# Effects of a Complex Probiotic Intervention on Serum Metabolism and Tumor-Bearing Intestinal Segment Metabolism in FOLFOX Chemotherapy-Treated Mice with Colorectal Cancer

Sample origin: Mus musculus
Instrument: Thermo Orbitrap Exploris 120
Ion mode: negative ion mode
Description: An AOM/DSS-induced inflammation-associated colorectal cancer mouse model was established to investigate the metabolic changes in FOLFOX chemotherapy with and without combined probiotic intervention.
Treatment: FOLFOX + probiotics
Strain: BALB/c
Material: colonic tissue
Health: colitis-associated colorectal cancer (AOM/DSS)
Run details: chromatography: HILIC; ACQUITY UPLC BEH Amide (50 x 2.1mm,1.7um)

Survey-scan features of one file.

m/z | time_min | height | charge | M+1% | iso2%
96.922 | 1.36 | 5.9e5 | - | - | -
722.511 | 1.36 | 5.2e5 | 1 | 45 | -
161.009 | 1.36 | 4.6e5 | - | - | -
441.239 | 1.36 | 4.6e5 | 1 | 37 | 30
112.895 | 1.36 | 4.3e5 | - | - | -
245.005 | 1.36 | 3.8e5 | - | - | -
244.022 | 1.36 | 3.3e5 | - | - | -
300.073 | 1.36 | 3.3e5 | - | - | -
128.892 | 1.36 | 3.3e5 | - | - | -
146.866 | 1.36 | 3.1e5 | - | - | -
197.012 | 1.36 | 3.1e5 | - | - | -
155.910 | 1.36 | 3.1e5 | - | - | -
842.544 | 1.36 | 3.0e5 | - | - | -
295.111 | 1.36 | 2.9e5 | - | - | -
157.908 | 1.36 | 2.8e5 | - | - | -
218.081 | 1.36 | 2.6e5 | - | - | -
267.072 | 1.36 | 2.6e5 | - | - | -
597.302 | 1.36 | 2.5e5 | - | - | -
198.026 | 1.36 | 2.5e5 | - | - | -
144.869 | 1.36 | 2.4e5 | - | - | -
162.842 | 1.36 | 1.7e5 | - | - | -
257.067 | 1.36 | 1.6e5 | - | - | -
151.026 | 1.36 | 1.5e5 | - | - | -
296.053 | 1.36 | 1.4e5 | - | - | -
164.839 | 1.36 | 1.4e5 | - | - | -
216.016 | 1.36 | 1.4e5 | - | - | -
119.976 | 1.37 | 1.6e6 | - | - | -
117.019 | 1.37 | 1.5e6 | - | - | -
306.057 | 1.37 | 1.5e6 | 1 | 10 | -
189.003 | 1.37 | 1.4e6 | - | - | -
147.029 | 1.37 | 1.2e6 | - | - | -
792.529 | 1.37 | 1.2e6 | 1 | 41 | -
794.544 | 1.37 | 1.1e6 | 1 | 48 | 42
844.559 | 1.37 | 1.0e6 | 1 | 58 | 41
816.529 | 1.37 | 9.6e5 | 1 | 54 | -
137.986 | 1.37 | 8.9e5 | - | - | -
135.894 | 1.37 | 7.8e5 | - | - | -
288.921 | 1.37 | 7.7e5 | - | - | -
286.924 | 1.37 | 7.2e5 | - | - | -
135.970 | 1.37 | 7.1e5 | - | - | -
416.227 | 1.37 | 6.8e5 | - | - | -
182.929 | 1.37 | 6.6e5 | - | - | -
240.019 | 1.37 | 6.6e5 | - | - | -
302.898 | 1.37 | 6.3e5 | - | - | -
820.559 | 1.37 | 6.2e5 | 1 | 82 | 66
528.271 | 1.37 | 6.0e5 | 1 | 32 | -
818.539 | 1.37 | 5.8e5 | 1 | 83 | -
479.276 | 1.37 | 4.9e5 | - | - | -
163.840 | 1.37 | 4.4e5 | - | - | -
115.003 | 1.37 | 4.4e5 | - | - | -
211.108 | 1.37 | 4.2e5 | - | - | -
137.035 | 1.37 | 4.2e5 | - | - | -
154.036 | 1.37 | 4.2e5 | - | - | -
497.286 | 1.37 | 4.1e5 | 1 | 39 | -
746.511 | 1.37 | 4.1e5 | 1 | 56 | -
165.837 | 1.37 | 4.0e5 | - | - | -
748.526 | 1.37 | 3.8e5 | - | - | -
413.056 | 1.37 | 3.7e5 | - | - | -
432.222 | 1.37 | 3.7e5 | - | - | -
325.183 | 1.37 | 3.7e5 | - | - | -
140.986 | 1.37 | 3.4e5 | - | - | -
132.900 | 1.37 | 3.4e5 | - | - | -
552.271 | 1.37 | 3.3e5 | - | - | -
329.084 | 1.37 | 3.2e5 | - | - | -
276.027 | 1.37 | 3.2e5 | - | - | -
315.002 | 1.37 | 3.1e5 | - | - | -
768.528 | 1.37 | 3.0e5 | 1 | 48 | 41
184.926 | 1.37 | 3.0e5 | - | - | -
324.038 | 1.37 | 2.9e5 | - | - | -
96.969 | 1.37 | 2.8e5 | - | - | -
248.034 | 1.37 | 2.8e5 | - | - | -
183.015 | 1.37 | 2.5e5 | - | - | -
840.530 | 1.37 | 2.5e5 | - | - | -
750.541 | 1.37 | 2.4e5 | - | - | -
440.208 | 1.37 | 2.4e5 | - | - | -
124.971 | 1.37 | 2.2e5 | - | - | -
225.996 | 1.37 | 2.0e5 | - | - | -
762.505 | 1.37 | 2.0e5 | - | - | -
177.905 | 1.37 | 1.9e5 | - | - | -
411.191 | 1.37 | 1.6e5 | - | - | -
201.034 | 1.37 | 1.5e5 | - | - | -
409.221 | 1.37 | 1.4e5 | - | - | -
253.092 | 1.38 | 1.1e6 | - | - | -
471.240 | 1.38 | 9.4e5 | 1 | 29 | -
137.024 | 1.38 | 5.7e5 | - | - | -
496.093 | 1.38 | 4.6e5 | - | - | -
199.037 | 1.38 | 4.3e5 | - | - | -
156.004 | 1.38 | 3.8e5 | - | - | -
843.548 | 1.38 | 3.7e5 | - | - | -
98.020 | 1.38 | 2.9e5 | - | - | -
171.888 | 1.38 | 2.9e5 | - | - | -
137.891 | 1.38 | 2.9e5 | - | - | -
871.579 | 1.38 | 2.8e5 | 1 | 45 | -
766.541 | 1.38 | 2.3e5 | - | - | -
251.015 | 1.38 | 1.8e5 | - | - | -
166.860 | 1.38 | 1.8e5 | - | - | -
772.526 | 1.38 | 1.6e5 | - | - | -
572.241 | 1.39 | 1.2e6 | 1 | 37 | 42
588.215 | 1.39 | 9.6e5 | 1 | 32 | 44
247.543 | 1.39 | 4.3e5 | - | - | -
599.260 | 1.39 | 3.8e5 | - | - | -
615.234 | 1.39 | 3.8e5 | - | - | -
137.917 | 1.39 | 3.2e5 | - | - | -
517.283 | 1.39 | 3.0e5 | - | - | -
195.033 | 1.39 | 2.5e5 | - | - | -
173.885 | 1.39 | 2.0e5 | - | - | -
592.224 | 1.39 | 1.5e5 | - | - | -
206.081 | 1.40 | 9.6e5 | - | - | -
295.608 | 1.40 | 5.8e5 | 2 | 28 | -
328.096 | 1.40 | 4.3e5 | - | - | -
288.619 | 1.40 | 3.9e5 | 2 | 38 | -
196.010 | 1.40 | 1.6e5 | - | - | -
749.530 | 1.40 | 1.6e5 | - | - | -
209.948 | 1.41 | 1.6e6 | 1 | 12 | 14
135.920 | 1.41 | 8.9e5 | - | - | -
251.078 | 1.41 | 8.1e5 | - | - | -
116.972 | 1.41 | 5.9e5 | - | - | -
189.112 | 1.41 | 3.5e5 | - | - | -
192.989 | 1.41 | 2.6e5 | - | - | -
118.969 | 1.41 | 2.1e5 | - | - | -
132.946 | 1.41 | 1.9e5 | - | - | -
326.109 | 1.41 | 1.7e5 | - | - | -
570.226 | 1.41 | 1.6e5 | - | - | -
287.054 | 1.41 | 1.6e5 | - | - | -
112.985 | 1.43 | 8.4e5 | - | - | -
121.944 | 1.43 | 6.8e5 | - | - | -
165.019 | 1.43 | 3.8e5 | - | - | -
438.193 | 1.43 | 1.8e5 | - | - | -
498.311 | 1.43 | 1.7e5 | - | - | -
232.975 | 1.43 | 1.5e5 | - | - | -
405.263 | 1.43 | 1.4e5 | - | - | -
114.019 | 1.44 | 4.5e5 | - | - | -
267.080 | 1.44 | 3.6e5 | - | - | -
295.068 | 1.44 | 1.6e5 | - | - | -
117.928 | 1.45 | 2.3e5 | - | - | -
172.097 | 1.45 | 1.7e5 | - | - | -
261.133 | 1.45 | 1.6e5 | - | - | -
868.608 | 1.45 | 1.4e5 | - | - | -
164.021 | 1.46 | 7.1e5 | - | - | -
373.971 | 1.46 | 4.8e5 | - | - | -
121.029 | 1.46 | 3.8e5 | - | - | -
282.967 | 1.46 | 3.6e5 | - | - | -
259.042 | 1.46 | 3.5e5 | - | - | -
98.020 | 1.46 | 3.4e5 | - | - | -
510.251 | 1.46 | 3.4e5 | 1 | 38 | -
210.043 | 1.46 | 3.1e5 | - | - | -
400.989 | 1.46 | 2.2e5 | - | - | -
412.090 | 1.46 | 2.2e5 | - | - | -
579.389 | 1.46 | 2.2e5 | - | - | -
311.167 | 1.46 | 2.1e5 | - | - | -
85.004 | 1.46 | 1.5e5 | - | - | -
357.997 | 1.47 | 8.5e5 | - | - | -
97.004 | 1.47 | 8.2e5 | - | - | -
195.010 | 1.47 | 7.9e5 | - | - | -
114.030 | 1.47 | 7.7e5 | - | - | -
220.031 | 1.47 | 6.2e5 | - | - | -
188.035 | 1.47 | 5.2e5 | - | - | -
266.994 | 1.47 | 5.0e5 | - | - | -
416.210 | 1.47 | 4.2e5 | 1 | 28 | -
214.995 | 1.47 | 3.2e5 | - | - | -
385.015 | 1.47 | 3.2e5 | - | - | -
359.993 | 1.47 | 3.1e5 | - | - | -
158.033 | 1.47 | 3.0e5 | - | - | -
256.020 | 1.47 | 3.0e5 | - | - | -
140.010 | 1.47 | 2.6e5 | - | - | -
237.054 | 1.48 | 1.5e6 | - | - | -
339.057 | 1.48 | 6.0e5 | - | - | -
129.055 | 1.48 | 5.6e5 | - | - | -
288.608 | 1.48 | 2.5e5 | - | - | -
176.980 | 1.48 | 2.3e5 | - | - | -
375.968 | 1.48 | 2.1e5 | - | - | -
816.575 | 1.48 | 2.1e5 | - | - | -
576.229 | 1.48 | 1.7e5 | - | - | -
230.968 | 1.48 | 1.7e5 | - | - | -
239.039 | 1.48 | 1.7e5 | - | - | -
288.928 | 1.48 | 1.4e5 | - | - | -
94.980 | 1.49 | 5.3e5 | - | - | -
163.040 | 1.49 | 2.4e5 | - | - | -
174.023 | 1.49 | 2.1e5 | - | - | -
840.575 | 1.49 | 1.8e5 | 1 | 61 | -
144.045 | 1.49 | 1.8e5 | - | - | -
198.907 | 1.49 | 1.7e5 | - | - | -
239.008 | 1.49 | 1.6e5 | - | - | -
328.235 | 1.49 | 1.6e5 | - | - | -
301.129 | 1.49 | 1.5e5 | - | - | -
279.147 | 1.49 | 1.5e5 | - | - | -
496.295 | 1.49 | 1.4e5 | - | - | -
371.243 | 1.50 | 4.4e5 | - | - | -
192.066 | 1.50 | 4.3e5 | - | - | -
164.057 | 1.50 | 2.5e5 | - | - | -
99.021 | 1.50 | 1.9e5 | - | - | -
263.077 | 1.51 | 3.0e5 | - | - | -
254.032 | 1.51 | 2.7e5 | - | - | -
101.034 | 1.51 | 1.6e5 | - | - | -
193.071 | 1.51 | 1.6e5 | - | - | -
238.009 | 1.51 | 1.5e5 | - | - | -
88.004 | 1.53 | 6.2e5 | - | - | -
238.053 | 1.53 | 4.4e5 | - | - | -
162.042 | 1.53 | 3.3e5 | - | - | -
250.108 | 1.53 | 2.6e5 | - | - | -
